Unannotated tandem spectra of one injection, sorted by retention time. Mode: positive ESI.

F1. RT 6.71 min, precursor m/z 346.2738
117.9143, 106
141.9583, 398
154.9438, 309
237.1851, 374
265.1451, 154
266.2960, 49
277.1669, 98
298.0795, 260
301.1676, 219
301.1986, 179
302.0622, 81
305.1395, 325
306.2801, 301
310.3380, 187
326.1718, 179
333.9257, 285
343.1250, 382
344.3101, 374
346.2737, 1000

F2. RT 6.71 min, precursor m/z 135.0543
75.9361, 118
89.9355, 132
96.9222, 126
103.9573, 76
116.0751, 92
135.0535, 1000

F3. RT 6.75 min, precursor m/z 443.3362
133.1770, 66
137.1307, 150
149.0910, 84
170.0556, 98
171.0973, 98
204.8340, 37
205.0561, 113
208.9851, 45
218.9426, 111
232.9319, 148
245.1384, 71
257.2131, 87
263.1253, 103
284.1645, 45
286.6845, 47
297.2497, 90
323.1908, 79
330.2440, 116
331.1373, 82
351.3158, 98
362.2702, 87
367.1281, 98
383.1774, 92
424.3530, 92
425.3574, 98
427.4149, 113
441.3135, 92
441.3965, 53
443.3330, 1000

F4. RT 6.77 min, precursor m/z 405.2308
125.1291, 88
172.9388, 61
177.1224, 100
187.9311, 94
239.1560, 94
250.0861, 126
282.2365, 63
283.2531, 61
292.9141, 79
297.2632, 92
299.1866, 59
325.2708, 1000
326.2715, 212
327.2948, 41
329.9403, 31
342.2823, 65
343.1771, 73
352.2146, 63
357.1664, 114
357.7229, 65
360.2628, 90
361.3281, 39
363.1905, 51
367.1774, 71
400.9028, 63

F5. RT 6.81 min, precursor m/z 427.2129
118.0958, 53
142.9364, 48
156.0476, 42
209.1171, 42
232.1218, 34
241.1036, 33
269.1412, 47
269.8390, 48
280.1252, 55
285.1339, 41
297.2425, 39
311.2990, 42
315.1638, 33
317.1371, 55
326.1613, 47
327.1822, 42
347.2416, 59
348.3395, 31
350.3394, 47
356.2158, 45
357.7828, 42
381.2157, 39
383.1789, 46
384.2385, 29
384.9055, 37
385.1748, 62
387.2502, 46
405.1067, 70
424.6885, 51
425.2963, 50
427.2109, 1000

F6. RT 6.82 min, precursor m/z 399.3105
95.0826, 125
127.1101, 149
129.1498, 61
141.1350, 149
195.1450, 155
211.2479, 38
225.9904, 184
239.1989, 143
271.1507, 79
271.1965, 70
299.1887, 152
311.3022, 114
312.9363, 55
314.6944, 87
315.3086, 79
320.3079, 117
331.8756, 58
335.3047, 96
343.1694, 122
343.2284, 87
351.1290, 99
352.3152, 111
352.6624, 90
356.2421, 108
358.2118, 166
383.2801, 85
394.8052, 76
397.1792, 79
397.2195, 120
397.2512, 90
399.3058, 1000

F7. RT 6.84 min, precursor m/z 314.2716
76.0366, 595
95.0982, 583
113.1326, 428
126.8815, 428
127.0160, 333
127.1505, 595
135.0493, 535
137.1352, 428
151.1475, 559
156.9881, 369
163.1071, 761
203.1266, 631
207.1774, 750
232.8770, 512
233.0379, 416
239.2423, 761
240.2397, 333
269.1273, 571
290.1124, 488
292.7437, 262
299.2587, 619
312.2586, 512
312.3585, 1000

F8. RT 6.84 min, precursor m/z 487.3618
136.9187, 127
160.9451, 130
163.1071, 130
175.1295, 192
201.0373, 112
230.7331, 170
235.1213, 116
277.2069, 123
291.2314, 188
306.8584, 94
307.0465, 199
312.0117, 120
315.8916, 76
321.3873, 47
328.2047, 156
342.3079, 134
374.4577, 116
387.1837, 101
390.2501, 141
401.1694, 94
408.3638, 87
409.2300, 156
423.2348, 130
427.1965, 101
427.7434, 76
465.6806, 174
468.9353, 69
470.3059, 58
483.8111, 87
485.2383, 101
485.3391, 120
485.8255, 109
487.3642, 1000

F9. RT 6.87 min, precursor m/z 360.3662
80.9452, 135
133.0806, 145
177.1143, 200
204.8853, 170
205.8372, 175
226.9545, 180
227.1433, 200
257.2451, 190
267.2744, 225
268.3002, 375
269.3039, 215
275.9305, 75
297.9771, 170
300.8300, 125
303.1873, 140
304.9630, 130
322.2905, 140
341.3045, 180
358.2408, 200
360.3674, 1000

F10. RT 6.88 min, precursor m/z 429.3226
89.0613, 153
107.0687, 156
113.1306, 101
133.0851, 101
142.9404, 137
151.0967, 300
203.0898, 143
226.1132, 62
226.9569, 150
248.1023, 143
281.1682, 94
285.2415, 143
285.6918, 65
297.2392, 153
303.2493, 166
319.1842, 117
323.1834, 104
325.3286, 169
326.1471, 143
331.0285, 111
347.3197, 254
347.3715, 127
348.2617, 81
348.3182, 459
359.2479, 104
366.1757, 85
383.9152, 98
409.2808, 88
414.2934, 130
424.0865, 78
427.1515, 186
427.2078, 1000
427.3008, 130
427.4146, 160

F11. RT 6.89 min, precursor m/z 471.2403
142.9334, 89
142.9507, 56
175.0532, 74
195.1145, 73
197.2261, 61
201.1671, 58
267.0205, 107
271.1869, 54
287.2267, 74
291.2281, 78
297.0643, 66
297.2460, 69
301.0851, 86
311.2043, 83
315.1746, 76
333.0907, 87
336.9239, 53
342.2786, 81
355.2894, 49
359.2368, 61
385.2179, 51
390.2503, 84
391.2806, 120
391.3315, 64
391.8116, 48
392.1779, 89
392.2881, 61
393.3524, 89
397.2791, 51
409.1883, 51
426.3462, 49
427.2033, 54
428.2209, 61
469.2628, 81
469.3232, 64
471.2370, 1000

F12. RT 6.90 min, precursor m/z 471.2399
89.0568, 521
142.9365, 507
162.0674, 550
175.1112, 901
182.0933, 451
195.0637, 761
195.1201, 521
225.1244, 437
226.9454, 690
255.1660, 507
260.2361, 521
270.1823, 479
284.2414, 479
291.8462, 493
293.1796, 620
321.1914, 394
340.1845, 606
347.2492, 591
347.3123, 803
349.2163, 620
373.2082, 648
387.2622, 521
391.3403, 901
392.2779, 1000
392.3434, 408
395.2363, 521
409.1907, 761
413.1809, 563
427.2585, 507
428.2076, 535
430.2112, 662
438.0348, 704
442.3286, 648
467.2831, 437
469.2182, 493
469.3318, 775

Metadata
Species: Homo sapiens
MS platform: maXis
Method: C18 reverse phase, ESI positive, maXis
Material: hand skin swab
Clinical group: healthy
Extract: ethanol-water (1:1)
Project: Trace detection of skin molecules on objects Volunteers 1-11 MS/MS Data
